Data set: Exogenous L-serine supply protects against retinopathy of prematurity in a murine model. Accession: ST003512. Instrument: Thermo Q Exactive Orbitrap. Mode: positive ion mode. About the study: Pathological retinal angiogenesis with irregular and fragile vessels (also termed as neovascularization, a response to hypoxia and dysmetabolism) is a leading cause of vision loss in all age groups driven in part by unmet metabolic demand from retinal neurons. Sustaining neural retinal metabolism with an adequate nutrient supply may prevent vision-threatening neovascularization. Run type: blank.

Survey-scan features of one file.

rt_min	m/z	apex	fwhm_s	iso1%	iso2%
4.82	259.1168	6.2e3	37	-	-
4.84	144.9500	4.0e4	16	-	-
4.84	310.0458	1.2e4	43	-	-
4.84	253.1902	1.0e4	17	-	-
4.84	257.1487	9.6e3	46	-	-
4.84	74.0854	9.1e3	78	-	-
4.84	225.1954	6.8e3	35	-	-
4.84	184.1327	6.5e3	20	-	-
4.84	182.0807	6.4e3	41	-	-
4.86	89.0714	3.7e4	17	-	-
4.86	144.0653	2.0e4	30	-	-
4.86	145.0969	1.9e4	18	-	-
4.86	107.0606	1.6e4	41	-	-
4.86	663.4521	1.1e4	113	60	-
4.86	275.1592	9.0e3	46	-	-
4.86	447.3952	8.5e3	188	-	-
4.86	131.0701	7.7e3	42	-	-
4.86	359.0246	7.2e3	39	-	-
4.86	224.1485	6.8e3	29	-	-
4.86	155.1063	6.8e3	16	-	-
4.86	234.9111	5.6e3	10	-	-
4.88	331.0630	1.9e4	102	-	-
4.88	123.0804	1.3e4	55	-	-
4.88	108.0684	8.7e3	28	-	-
4.88	187.0959	7.9e3	62	-	-
4.88	149.0958	5.9e3	25	-	-
4.88	274.2731	5.8e3	10	-	-
4.91	231.0464	7.9e3	58	-	-
4.91	283.0113	5.8e3	18	-	-
4.93	284.3303	1.2e4	160	-	-
4.93	323.0006	8.9e3	90	-	-
4.93	173.0803	8.8e3	67	-	-
4.93	225.1260	7.5e3	45	-	-
4.93	399.3459	5.9e3	25	-	-
4.93	244.0921	5.8e3	13	-	-
4.95	469.9371	1.1e4	191	-	-
4.95	98.0968	7.1e3	28	-	-
4.95	95.0495	6.6e3	21	-	-
4.95	152.1066	5.9e3	13	-	-
4.95	274.9307	5.7e3	20	-	-
4.97	177.1269	5.7e3	13	-	-
4.97	184.0599	5.6e3	18	-	-
4.99	415.2105	7.2e3	75	-	-
4.99	164.1359	6.0e3	40	-	-
5.02	145.0133	3.9e4	32	-	-
5.02	135.1014	6.3e3	10	-	-
5.02	244.2263	6.2e3	25	-	-
5.02	212.1638	6.0e3	15	-	-
5.04	230.1393	1.3e4	171	-	-
5.04	258.9748	9.7e3	99	-	-
5.04	187.1436	7.0e3	29	-	-
5.04	180.1013	6.4e3	41	-	-
5.06	146.9482	1.8e4	27	-	-
5.06	106.0528	1.1e4	203	-	-
5.06	84.6806	6.7e3	42	-	-
5.06	93.0703	6.1e3	25	-	-
5.08	128.0818	2.9e4	5	-	-
5.08	151.0976	2.9e4	5	-	-
5.08	167.0923	2.8e4	7	-	-
5.08	153.0767	2.7e4	7	-	-
5.08	117.0660	2.7e4	5	-	-
5.08	156.0764	2.5e4	5	-	-
5.08	99.0668	2.4e4	5	-	-
5.08	141.0768	2.1e4	7	-	-
5.08	127.0613	1.9e4	8	-	-
5.08	165.0767	1.7e4	4	-	-
5.08	124.0505	1.5e4	9	-	-
5.08	142.0973	1.5e4	8	-	-
5.08	164.0816	1.2e4	7	-	-
5.08	120.0556	1.1e4	8	-	-
5.08	150.1022	1.1e4	29	-	-
5.08	142.0497	8.8e3	91	-	-
5.08	153.0654	8.8e3	24	-	-
5.08	93.0451	8.3e3	102	-	-
5.08	206.1020	7.8e3	14	-	-
5.08	276.9832	7.6e3	27	-	-
5.08	181.1218	6.0e3	26	-	-
5.08	121.0760	5.9e3	9	-	-
5.10	227.0882	8.4e3	27	-	-
5.10	161.0916	7.3e3	24	-	-
5.10	213.0727	6.9e3	20	-	-
5.10	172.1327	6.4e3	17	-	-
5.10	433.3303	6.3e3	34	-	-
5.10	256.2991	5.7e3	10	-	-
5.12	292.1201	9.5e3	287	-	-
5.12	189.0403	6.1e3	27	-	-
5.15	238.9138	7.0e3	67	-	-
5.19	225.1954	7.3e3	7	-	-
5.21	244.0921	7.9e3	19	-	-
5.24	359.0242	6.6e3	12	-	-
5.26	273.0391	1.1e4	115	-	-
5.26	152.0702	9.5e3	166	-	-
5.26	403.0915	7.8e3	18	-	-
5.26	83.0860	6.1e3	33	-	-
5.28	122.0567	6.6e3	46	-	-
5.30	345.0968	9.5e3	57	-	-
5.30	152.1066	8.0e3	132	-	-
5.30	206.1017	7.7e3	16	-	-
5.30	220.9902	7.0e3	37	-	-
5.30	320.2421	5.5e3	20	-	-
5.33	235.1182	1.3e4	19	-	-
5.33	240.9975	9.8e3	15	-	-
5.33	429.0110	8.9e3	159	-	-
5.33	372.1493	8.1e3	99	-	-
5.33	399.3459	6.5e3	19	-	-
5.33	251.0459	5.8e3	27	-	-
5.35	144.9510	3.6e4	18	-	-
5.35	219.8985	1.6e4	299	-	-
5.35	124.1120	1.2e4	32	-	-
5.35	388.3410	6.9e3	45	-	-
5.35	78.3581	6.9e3	63	-	-
5.35	276.1069	6.8e3	26	-	-
5.35	174.1120	6.2e3	35	-	-
5.37	102.0665	1.1e4	35	-	-
5.37	265.0027	1.0e4	93	-	-
5.37	74.1087	7.9e3	19	-	-
5.37	234.9112	7.2e3	49	-	-
5.37	214.2522	6.4e3	53	-	-
5.37	156.1492	5.9e3	35	-	-
5.37	316.2837	5.8e3	12	-	-
5.40	236.9156	2.5e4	302	-	-
5.40	188.1275	1.3e4	34	-	-
5.40	222.0242	1.2e4	114	-	-
5.40	292.0700	8.0e3	64	-	-
5.40	163.1225	7.5e3	45	-	-
5.40	421.3344	6.9e3	73	-	-
5.40	309.2261	6.7e3	28	-	-
5.40	242.2835	6.0e3	56	-	-
5.40	174.1848	5.7e3	9	-	-
5.40	274.2732	5.6e3	27	-	-
5.42	140.1432	2.4e4	22	-	-
5.42	273.0600	1.1e4	23	-	-
5.42	282.1902	9.7e3	30	-	-
5.42	129.0545	6.5e3	33	-	-
5.42	135.1013	6.5e3	7	-	-
5.42	184.0599	6.5e3	19	-	-
5.42	224.0478	6.4e3	19	-	-
5.42	229.1177	5.6e3	18	-	-
5.42	164.9826	5.5e3	51	-	-
5.44	353.9351	1.8e4	43	-	-
5.44	355.9332	8.9e3	36	-	-
5.44	292.0741	8.4e3	86	-	-
5.44	172.0420	7.6e3	78	-	-
5.44	122.0601	5.6e3	17	-	-
5.46	127.0560	3.8e4	27	-	-
5.46	224.9476	7.0e3	7	-	-
5.46	305.9173	7.0e3	5	-	-
5.46	293.0673	6.9e3	16	-	-
5.46	167.0366	6.3e3	22	-	-
5.46	167.0252	5.8e3	16	-	-
5.48	473.3194	1.1e4	32	-	-
5.48	245.0583	1.1e4	23	-	-
5.48	126.0597	8.4e3	26	-	-
5.48	179.1061	7.0e3	28	-	-
5.48	279.2311	6.8e3	27	-	-
5.48	247.0988	6.5e3	11	-	-
5.48	177.1269	6.2e3	19	-	-
5.48	121.0760	6.1e3	16	-	-
5.48	165.0594	6.0e3	45	-	-
5.51	107.9670	4.3e4	16	-	-
5.51	145.0136	4.3e4	18	-	-
5.51	408.8707	3.2e4	13	-	-
5.51	184.0025	1.9e4	12	-	-
5.51	307.9184	1.3e4	8	-	-
5.51	123.9407	1.3e4	12	-	-
5.51	326.8429	1.0e4	100	-	-
5.51	204.0137	9.1e3	207	-	-
5.51	314.8798	8.7e3	19	-	-
5.51	489.8351	8.3e3	8	-	-
5.51	171.1009	7.6e3	12	-	-
5.51	142.0973	6.9e3	19	-	-
5.53	406.8725	4.1e4	9	-	-
5.53	170.1171	3.4e4	30	-	-
5.53	365.8458	3.0e4	12	-	-
5.53	184.9204	2.6e4	12	-	-
5.53	367.8443	2.6e4	11	-	-
5.53	202.1795	2.5e4	23	-	-
5.53	485.8398	2.3e4	11	-	-
5.53	270.9444	2.1e4	16	-	-
5.53	487.8380	2.1e4	9	-	-
5.53	200.9331	1.5e4	16	-	-
5.53	312.8814	1.2e4	16	-	-
5.53	179.9774	9.9e3	52	-	-
5.53	410.8677	9.5e3	11	-	-
5.53	191.0728	9.3e3	353	-	-
5.53	125.0960	9.2e3	65	-	-
5.53	259.9813	8.7e3	8	-	-
5.53	192.9438	7.4e3	11	-	-
5.53	156.9614	6.9e3	119	-	-
5.53	226.9469	6.0e3	7	-	-
5.53	308.9061	5.5e3	8	-	-
5.55	119.9937	1.8e4	13	-	-
5.55	224.9486	1.4e4	8	-	-
5.55	90.0376	9.6e3	9	-	-
5.55	106.0323	9.2e3	53	-	-
5.55	202.9313	6.5e3	11	-	-
5.55	200.2367	6.5e3	39	-	-
5.55	302.8214	6.4e3	11	-	-
5.55	225.0413	6.1e3	35	-	-
5.57	335.9141	1.4e4	13	-	-
5.60	237.1689	6.0e3	20	-	-
5.62	138.0547	1.6e4	37	-	-
5.62	131.1177	1.1e4	15	-	-
5.62	275.9464	7.7e3	12	-	-
5.62	224.9566	7.3e3	12	-	-
5.62	140.0703	7.2e3	17	-	-
5.62	314.1799	6.9e3	30	-	-
5.62	93.0703	6.9e3	23	-	-
5.64	78.3577	7.5e3	118	-	-
5.64	122.1056	7.1e3	90	-	-
5.66	152.9481	8.2e3	23	-	-
5.68	123.1168	6.8e3	39	-	-
5.71	239.1746	4.0e4	15	-	-
5.71	146.9474	1.8e4	63	-	-
5.71	84.6789	7.7e3	40	-	-
5.71	177.1269	6.5e3	12	-	-
5.71	120.0556	5.8e3	28	-	-
5.73	144.9508	3.8e4	13	-	-
5.73	159.1124	3.3e4	21	-	-
5.73	146.9482	1.7e4	11	-	-
5.73	209.1530	7.0e3	70	-	-
5.73	129.0545	6.8e3	90	-	-
5.73	399.3458	6.8e3	12	-	-
5.73	515.4114	6.3e3	31	-	-
5.75	154.0970	4.2e4	5	-	-
5.75	144.9500	4.0e4	25	-	-
5.75	151.0976	3.5e4	5	-	-
5.75	167.0923	3.5e4	5	-	-
5.75	129.0658	3.4e4	7	-	-
5.75	145.0969	3.4e4	5	-	-
5.75	123.0665	3.3e4	5	-	-
5.75	153.0766	3.3e4	5	-	-
5.75	115.0503	3.2e4	7	-	-
5.75	170.0919	3.2e4	5	-	-
5.75	72.0450	2.8e4	5	-	-
5.75	100.0396	2.7e4	5	-	-
5.75	139.0975	2.7e4	7	-	-
5.75	127.0501	2.3e4	8	-	-
5.75	126.1025	2.2e4	9	-	-
5.75	147.0760	2.1e4	8	-	-
5.75	179.0922	2.1e4	5	-	-
5.75	143.0813	2.0e4	8	-	-
5.75	172.0712	1.9e4	7	-	-
5.75	193.1078	1.8e4	12	-	-
5.75	128.0454	1.6e4	7	-	-
5.75	124.0505	1.4e4	9	-	-
5.75	138.1023	1.3e4	15	-	-
5.75	153.0654	8.0e3	45	-	-
5.77	133.0314	6.1e3	16	-	-
5.79	210.0788	1.4e4	24	-	-
5.79	165.0906	1.2e4	11	-	-
5.79	243.2060	6.5e3	9	-	-
5.79	270.1538	6.2e3	25	-	-
5.79	415.2105	5.7e3	24	-	-
5.84	122.0599	5.6e3	33	-	-
5.86	179.1058	6.2e3	7	-	-
5.86	182.1171	6.1e3	17	-	-
5.88	253.1275	9.7e3	30	-	-
5.90	241.0126	7.6e3	20	-	-
5.90	69.8933	6.3e3	56	-	-
5.90	150.0546	5.6e3	29	-	-
5.93	85.0514	1.8e4	12	-	-
5.93	147.0549	1.0e4	106	-	-
5.95	217.1540	3.3e4	121	-	-
5.95	102.0665	1.0e4	11	-	-
5.95	187.9987	8.4e3	9	-	-
5.95	189.0402	7.0e3	25	-	-
5.95	231.0652	7.0e3	12	-	-
5.95	187.1437	6.2e3	13	-	-
5.95	200.2366	5.7e3	13	-	-
5.97	241.1038	4.5e4	24	-	-
5.97	721.6438	9.8e3	285	-	-
5.97	112.0619	8.0e3	17	-	-
5.97	124.1120	7.5e3	18	-	-
5.97	351.0705	6.4e3	32	-	-
5.97	287.2361	5.7e3	22	-	-
5.99	146.9485	1.5e4	9	-	-
5.99	137.0958	7.3e3	51	-	-
5.99	238.9138	6.6e3	43	-	-
5.99	179.1061	6.4e3	29	-	-
5.99	155.1062	5.9e3	42	-	-
5.99	166.0495	5.6e3	25	-	-
6.01	269.1065	2.2e4	22	-	-
6.01	165.0593	5.6e3	53	-	-
6.04	78.3585	7.4e3	20	-	-
6.04	169.0855	7.0e3	26	-	-
6.04	84.6775	6.6e3	13	-	-
6.04	150.0771	6.0e3	13	-	-
6.06	350.0737	6.4e3	17	-	-
6.08	128.0817	3.3e4	5	-	-
6.08	156.0764	2.5e4	7	-	-
6.08	151.0976	2.4e4	7	-	-
6.08	99.0669	2.2e4	5	-	-
6.08	141.0656	2.1e4	14	-	-
6.08	153.0767	2.0e4	7	-	-
6.08	179.0922	1.8e4	16	-	-
6.08	124.0505	1.6e4	8	-	-
6.08	142.0972	1.5e4	9	-	-
6.08	138.1024	1.3e4	22	-	-
6.08	187.0034	1.1e4	18	-	-
6.08	139.0612	1.1e4	22	-	-
6.08	147.0760	8.8e3	17	-	-
6.08	116.0819	8.6e3	73	-	-
6.08	164.0815	8.5e3	21	-	-
6.08	124.0757	7.4e3	121	-	-
6.08	221.8197	6.1e3	70	-	-
6.08	164.1358	5.7e3	21	-	-
6.10	125.0597	8.2e3	9	-	-
6.10	368.4242	5.8e3	12	-	-
6.10	311.2613	5.7e3	20	-	-
6.12	124.0393	4.1e4	21	-	-
6.12	145.0139	4.0e4	32	-	-
6.12	209.1013	1.9e4	21	-	-
6.12	121.0640	6.7e3	14	-	-
6.15	180.1014	8.1e3	61	-	-
6.15	83.0860	5.9e3	8	-	-
6.17	118.0663	2.3e4	42	-	-
6.17	74.0854	8.5e3	38	-	-
6.17	167.0253	6.7e3	11	-	-
6.17	123.1168	6.3e3	17	-	-
6.19	274.9307	7.0e3	11	-	-
6.19	433.3303	6.4e3	7	-	-
6.19	99.0444	6.4e3	29	-	-
6.21	421.3346	6.5e3	40	-	-
6.21	141.0907	5.9e3	18	-	-
6.21	225.0937	5.7e3	9	-	-
6.23	219.1332	6.8e3	24	-	-
6.23	181.1217	6.6e3	26	-	-
6.23	399.3459	6.6e3	26	-	-
6.23	292.0740	6.2e3	63	-	-
6.28	139.0751	8.4e3	53	-	-
6.30	473.3194	6.9e3	44	-	-
6.30	388.3410	6.3e3	54	-	-
6.32	114.0551	2.3e4	24	-	-
6.32	138.1275	1.2e4	29	-	-
6.32	174.1120	6.9e3	29	-	-
6.32	276.1070	6.9e3	60	-	-
6.32	144.1017	6.3e3	14	-	-
6.32	166.0495	5.5e3	12	-	-
6.32	243.2060	5.5e3	30	-	-
6.34	84.6785	7.0e3	32	-	-
6.34	150.1022	6.6e3	23	-	-
6.34	125.0960	5.8e3	40	-	-
6.36	135.1013	6.0e3	13	-	-
6.39	183.0758	1.3e4	22	-	-
6.39	356.2898	1.1e4	211	-	-
6.39	323.0006	9.7e3	189	-	-
6.39	111.0806	8.3e3	69	-	-
6.39	229.1540	7.4e3	48	-	-
6.39	141.0292	6.8e3	13	-	-
6.39	121.1012	6.7e3	20	-	-
6.39	69.0453	5.8e3	16	-	-
6.39	143.0813	5.6e3	15	-	-
6.41	371.1617	1.7e4	170	-	-
6.41	331.0631	1.6e4	159	-	-
6.41	243.0832	1.2e4	23	-	-
6.41	182.0807	8.5e3	228	-	-
6.41	343.1306	7.5e3	45	-	-
6.41	140.9855	7.2e3	8	-	-
6.41	433.3303	7.0e3	36	-	-
6.41	124.1120	6.7e3	23	-	-
6.41	158.0808	6.1e3	10	-	-
6.41	214.2522	5.9e3	26	-	-
6.41	144.1381	5.7e3	25	-	-
6.43	396.9151	2.0e4	176	-	-
6.43	345.0967	9.5e3	137	-	-
6.43	262.1641	9.0e3	21	-	-
6.45	83.0860	7.1e3	10	-	-
6.45	120.0557	6.2e3	12	-	-
6.45	187.1435	5.7e3	36	-	-
6.47	184.0599	7.5e3	59	-	-
6.47	415.2106	6.1e3	17	-	-
6.50	279.2311	6.0e3	17	-	-
6.50	182.1171	5.6e3	33	-	-
6.52	274.9308	7.2e3	61	-	-
6.54	145.0131	3.9e4	32	-	-
6.54	229.1428	7.6e3	299	-	-
6.54	175.1184	6.3e3	20	-	-
6.54	242.1047	5.6e3	28	-	-
6.56	200.0731	8.7e3	121	-	-
6.56	122.1055	8.6e3	45	-	-
6.59	350.0769	8.6e3	100	-	-
6.59	359.0245	8.6e3	73	-	-
6.61	130.1315	9.7e3	7	-	-
6.61	283.0443	9.0e3	50	-	-
6.61	156.9614	7.6e3	48	-	-
6.61	150.0771	5.5e3	32	-	-
6.63	84.6771	7.0e3	16	-	-
6.66	145.0141	3.7e4	15	-	-
6.66	144.1017	5.9e3	20	-	-
6.66	151.0862	5.7e3	18	-	-
6.66	151.1114	5.6e3	27	-	-
6.68	316.9778	2.6e4	184	-	-
6.68	257.9543	1.3e4	271	-	-
6.68	342.9742	7.2e3	128	-	-
6.68	135.1013	6.1e3	70	-	-
6.70	144.9504	4.0e4	18	-	-
6.70	247.1658	1.2e4	164	-	-
6.70	352.9081	9.4e3	164	-	-
6.70	179.0632	7.7e3	89	-	-
